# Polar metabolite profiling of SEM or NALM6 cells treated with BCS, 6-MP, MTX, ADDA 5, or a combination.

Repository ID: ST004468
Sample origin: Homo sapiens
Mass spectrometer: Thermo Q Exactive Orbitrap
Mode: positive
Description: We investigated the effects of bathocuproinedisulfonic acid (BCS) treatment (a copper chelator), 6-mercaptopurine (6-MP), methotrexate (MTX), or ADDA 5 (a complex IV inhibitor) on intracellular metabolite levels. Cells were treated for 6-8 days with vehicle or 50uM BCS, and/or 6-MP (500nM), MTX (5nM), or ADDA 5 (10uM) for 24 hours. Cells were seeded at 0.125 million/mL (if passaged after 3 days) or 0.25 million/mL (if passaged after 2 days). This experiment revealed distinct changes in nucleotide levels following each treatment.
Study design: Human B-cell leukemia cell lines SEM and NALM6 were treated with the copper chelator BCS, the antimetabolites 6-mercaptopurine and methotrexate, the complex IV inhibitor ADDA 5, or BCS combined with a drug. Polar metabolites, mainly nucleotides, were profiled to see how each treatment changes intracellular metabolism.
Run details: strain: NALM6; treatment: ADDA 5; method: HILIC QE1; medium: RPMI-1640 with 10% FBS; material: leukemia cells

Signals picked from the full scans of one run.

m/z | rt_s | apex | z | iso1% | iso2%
208.060 | 574 | 5.5e4 | - | - | -
378.150 | 574 | 5.4e4 | - | - | -
722.509 | 576 | 1.0e5 | - | - | -
247.087 | 576 | 9.4e4 | - | - | -
239.148 | 576 | 9.3e4 | - | - | -
392.081 | 576 | 7.4e4 | - | - | -
335.073 | 578 | 3.4e5 | - | - | -
371.129 | 578 | 2.1e5 | - | - | -
378.102 | 578 | 1.1e5 | - | - | -
166.097 | 578 | 7.6e4 | - | - | -
290.240 | 578 | 7.0e4 | - | - | -
284.097 | 578 | 7.0e4 | - | - | -
115.123 | 578 | 7.0e4 | - | - | -
522.251 | 578 | 6.8e4 | - | - | -
375.090 | 578 | 6.2e4 | - | - | -
360.139 | 578 | 6.1e4 | - | - | -
404.130 | 578 | 6.1e4 | - | - | -
357.055 | 578 | 5.7e4 | - | - | -
258.071 | 579 | 1.1e5 | - | - | -
135.080 | 579 | 7.0e4 | - | - | -
170.117 | 579 | 6.3e4 | - | - | -
347.058 | 579 | 5.7e4 | - | - | -
179.081 | 579 | 5.4e4 | - | - | -
124.083 | 581 | 3.8e5 | - | - | -
209.003 | 581 | 1.7e5 | - | - | -
332.108 | 581 | 8.3e4 | - | - | -
261.108 | 581 | 6.3e4 | - | - | -
412.389 | 581 | 6.3e4 | - | - | -
276.195 | 581 | 6.0e4 | - | - | -
223.071 | 581 | 5.8e4 | - | - | -
124.082 | 583 | 4.2e5 | - | - | -
102.091 | 583 | 5.0e4 | - | - | -
295.077 | 584 | 2.7e5 | - | - | -
444.379 | 584 | 1.8e5 | - | - | -
167.154 | 584 | 1.1e5 | - | - | -
519.260 | 584 | 1.1e5 | - | - | -
282.132 | 584 | 8.6e4 | - | - | -
370.273 | 584 | 7.2e4 | - | - | -
548.228 | 584 | 7.0e4 | - | - | -
290.268 | 584 | 6.8e4 | - | - | -
116.107 | 584 | 6.8e4 | - | - | -
399.049 | 584 | 6.5e4 | - | - | -
150.127 | 584 | 6.4e4 | - | - | -
279.082 | 584 | 6.3e4 | - | - | -
174.127 | 584 | 6.2e4 | - | - | -
394.097 | 586 | 6.7e4 | - | - | -
138.091 | 586 | 6.6e4 | - | - | -
237.196 | 586 | 5.2e4 | - | - | -
234.077 | 589 | 3.9e4 | - | - | -
489.085 | 592 | 6.9e5 | 1 | 21 | -
369.054 | 592 | 6.4e5 | 1 | 12 | -
518.256 | 592 | 3.7e5 | - | - | -
484.129 | 592 | 3.6e5 | 1 | 16 | -
435.219 | 592 | 2.8e5 | 1 | 22 | -
721.506 | 592 | 2.3e5 | - | - | -
230.027 | 592 | 2.0e5 | - | - | -
461.358 | 592 | 1.6e5 | - | - | -
329.061 | 592 | 1.6e5 | - | - | -
467.101 | 592 | 1.2e5 | - | - | -
360.054 | 592 | 1.0e5 | - | - | -
289.066 | 592 | 9.1e4 | - | - | -
342.043 | 592 | 9.1e4 | - | - | -
449.091 | 592 | 9.0e4 | - | - | -
503.230 | 592 | 8.9e4 | - | - | -
428.384 | 592 | 8.5e4 | - | - | -
410.373 | 592 | 8.4e4 | - | - | -
307.077 | 592 | 7.7e4 | - | - | -
270.148 | 592 | 6.8e4 | - | - | -
305.141 | 592 | 6.8e4 | - | - | -
411.124 | 592 | 6.8e4 | - | - | -
452.246 | 592 | 6.5e4 | - | - | -
385.027 | 592 | 5.9e4 | - | - | -
118.079 | 592 | 5.9e4 | - | - | -
176.139 | 592 | 5.8e4 | - | - | -
322.112 | 592 | 5.7e4 | - | - | -
237.163 | 592 | 5.2e4 | - | - | -
189.196 | 592 | 5.0e4 | - | - | -
201.050 | 592 | 5.0e4 | - | - | -
433.330 | 592 | 4.6e4 | - | - | -
598.000 | 594 | 3.9e5 | 1 | 23 | 15
437.092 | 594 | 1.3e5 | - | - | -
377.082 | 594 | 1.1e5 | - | - | -
188.128 | 594 | 4.3e4 | - | - | -
420.318 | 594 | 4.2e4 | - | - | -
85.076 | 596 | 1.1e5 | - | - | -
124.097 | 596 | 7.6e4 | - | - | -
150.997 | 596 | 6.1e4 | - | - | -
309.226 | 596 | 5.4e4 | - | - | -
188.175 | 596 | 4.5e4 | - | - | -
124.082 | 597 | 4.7e5 | - | - | -
124.083 | 597 | 4.3e5 | - | - | -
124.093 | 597 | 3.7e5 | - | - | -
124.123 | 597 | 2.0e5 | - | - | -
124.096 | 597 | 1.3e5 | - | - | -
124.051 | 597 | 9.5e4 | - | - | -
149.082 | 597 | 9.4e4 | - | - | -
136.021 | 597 | 7.9e4 | - | - | -
445.977 | 597 | 7.4e4 | - | - | -
186.095 | 597 | 7.1e4 | - | - | -
203.102 | 597 | 6.2e4 | - | - | -
152.047 | 597 | 6.1e4 | - | - | -
229.199 | 597 | 5.6e4 | - | - | -
454.118 | 597 | 5.4e4 | - | - | -
158.165 | 597 | 5.2e4 | - | - | -
135.101 | 597 | 5.0e4 | - | - | -
134.045 | 597 | 4.6e4 | - | - | -
273.037 | 597 | 4.3e4 | - | - | -
403.098 | 597 | 4.3e4 | - | - | -
222.097 | 597 | 4.2e4 | - | - | -
123.100 | 597 | 4.0e4 | - | - | -
161.055 | 599 | 6.2e4 | - | - | -
393.102 | 599 | 5.5e4 | - | - | -
243.061 | 599 | 5.5e4 | - | - | -
178.159 | 599 | 4.4e4 | - | - | -
389.080 | 600 | 1.1e5 | - | - | -
268.966 | 600 | 3.4e4 | - | - | -
252.993 | 602 | 1.9e5 | - | - | -
348.056 | 602 | 7.8e4 | - | - | -
286.055 | 602 | 6.7e4 | - | - | -
124.074 | 602 | 6.6e4 | - | - | -
167.092 | 602 | 6.0e4 | - | - | -
227.066 | 602 | 4.5e4 | - | - | -
330.336 | 602 | 4.4e4 | - | - | -
335.059 | 602 | 4.2e4 | - | - | -
261.071 | 604 | 4.2e5 | - | - | -
313.066 | 604 | 2.1e5 | - | - | -
346.124 | 604 | 6.3e4 | - | - | -
228.232 | 604 | 6.1e4 | - | - | -
376.098 | 604 | 5.3e4 | - | - | -
391.098 | 605 | 5.4e5 | 1 | 17 | -
442.063 | 605 | 4.0e5 | 1 | 12 | -
231.011 | 605 | 3.1e5 | - | - | -
366.103 | 605 | 2.5e5 | - | - | -
320.061 | 605 | 2.2e5 | - | - | -
476.033 | 605 | 2.0e5 | - | - | -
274.055 | 605 | 1.9e5 | - | - | -
124.094 | 605 | 1.6e5 | - | - | -
310.076 | 605 | 1.6e5 | - | - | -
458.022 | 605 | 1.1e5 | - | - | -
282.082 | 605 | 1.1e5 | - | - | -
229.045 | 605 | 7.6e4 | - | - | -
222.060 | 605 | 6.4e4 | - | - | -
137.082 | 605 | 5.8e4 | - | - | -
95.060 | 605 | 5.6e4 | - | - | -
786.599 | 605 | 5.4e4 | - | - | -
172.141 | 605 | 5.3e4 | - | - | -
364.087 | 605 | 5.2e4 | - | - | -
156.138 | 605 | 5.2e4 | - | - | -
554.010 | 605 | 4.8e4 | - | - | -
194.084 | 605 | 4.7e4 | - | - | -
320.097 | 605 | 4.6e4 | - | - | -
342.092 | 605 | 4.5e4 | - | - | -
470.113 | 605 | 4.0e4 | - | - | -
589.044 | 607 | 1.4e5 | - | - | -
337.031 | 607 | 8.8e4 | - | - | -
175.071 | 607 | 6.0e4 | - | - | -
184.082 | 607 | 5.2e4 | - | - | -
422.092 | 607 | 4.4e4 | - | - | -
277.066 | 609 | 2.6e5 | - | - | -
226.055 | 609 | 1.8e5 | - | - | -
479.114 | 609 | 8.3e4 | - | - | -
281.098 | 609 | 6.1e4 | - | - | -
546.998 | 609 | 5.3e4 | - | - | -
454.997 | 609 | 5.1e4 | - | - | -
521.196 | 609 | 4.4e4 | - | - | -
261.060 | 609 | 4.0e4 | - | - | -
150.026 | 609 | 3.8e4 | - | - | -
584.088 | 610 | 6.0e5 | 1 | 17 | -
737.993 | 610 | 4.9e5 | 1 | 33 | 19
428.036 | 610 | 4.8e5 | 1 | 13 | -
422.035 | 610 | 2.7e5 | - | - | -
291.129 | 610 | 2.3e5 | - | - | -
561.921 | 610 | 2.3e5 | - | - | -
589.009 | 610 | 1.8e5 | 1 | 23 | -
441.066 | 610 | 1.0e5 | - | - | -
563.922 | 610 | 1.0e5 | - | - | -
139.018 | 610 | 8.5e4 | - | - | -
564.920 | 610 | 8.1e4 | 1 | 48 | -
241.066 | 610 | 7.7e4 | - | - | -
180.050 | 610 | 7.1e4 | - | - | -
461.103 | 610 | 7.1e4 | - | - | -
627.948 | 610 | 6.3e4 | - | - | -
181.990 | 610 | 6.2e4 | - | - | -
567.969 | 610 | 6.1e4 | - | - | -
241.081 | 610 | 6.1e4 | - | - | -
283.078 | 610 | 5.9e4 | - | - | -
348.092 | 610 | 5.6e4 | - | - | -
376.087 | 610 | 5.3e4 | - | - | -
759.975 | 610 | 5.2e4 | - | - | -
409.108 | 610 | 5.1e4 | - | - | -
601.951 | 610 | 4.8e4 | - | - | -
284.098 | 610 | 4.8e4 | - | - | -
208.081 | 610 | 4.5e4 | - | - | -
433.331 | 610 | 4.4e4 | - | - | -
118.065 | 610 | 4.4e4 | - | - | -
147.091 | 610 | 4.4e4 | - | - | -
143.081 | 610 | 4.4e4 | - | - | -
313.051 | 610 | 4.2e4 | - | - | -
190.107 | 610 | 4.0e4 | - | - | -
378.102 | 610 | 4.0e4 | - | - | -
